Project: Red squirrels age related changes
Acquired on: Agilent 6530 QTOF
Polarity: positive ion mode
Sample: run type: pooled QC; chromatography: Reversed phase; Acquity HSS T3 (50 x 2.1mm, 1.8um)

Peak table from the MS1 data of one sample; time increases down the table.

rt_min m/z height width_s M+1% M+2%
23.24 546.358 8.6e3 4 - -
23.24 812.544 7.9e3 3 46 -
23.24 444.256 7.0e3 4 - -
23.24 427.259 6.7e3 3 21 -
23.24 862.562 6.3e3 4 - -
23.24 369.233 6.3e3 4 - -
23.24 875.712 6.1e3 9 - -
23.24 329.243 5.8e3 3 - -
23.24 366.229 5.7e3 3 - -
23.24 453.255 4.8e3 4 - -
23.24 819.567 4.5e3 3 - -
23.24 864.574 4.5e3 4 48 38
23.24 820.560 4.2e3 6 42 -
23.24 682.524 4.1e3 3 61 -
23.24 880.567 3.7e3 2 49 -
23.24 334.308 3.5e3 3 - -
23.24 518.324 3.1e3 4 - -
23.24 896.586 3.1e3 5 - -
23.24 864.709 3.0e3 10 - -
23.24 839.708 2.9e3 10 - -
23.24 381.225 2.9e3 4 - -
23.24 691.497 2.9e3 3 - -
23.24 629.475 2.9e3 3 - -
23.24 547.374 2.8e3 3 - -
23.24 597.439 2.7e3 6 47 -
23.24 846.571 2.7e3 4 - -
23.24 899.698 2.5e3 4 62 -
23.24 686.459 2.3e3 3 - -
23.24 808.573 2.3e3 3 - -
23.25 796.549 1.3e4 4 48 24
23.25 585.384 1.0e4 2 37 -
23.25 182.630 6.9e3 5 39 -
23.25 434.213 5.2e3 3 - -
23.25 822.559 4.9e3 4 52 75
23.25 448.274 2.6e3 4 - -
23.25 390.333 2.5e3 2 - -
23.25 195.944 2.4e3 5 - -
23.25 385.231 2.3e3 3 - -
23.25 792.521 3.6e3 2 - -
23.25 496.335 2.6e3 4 - -
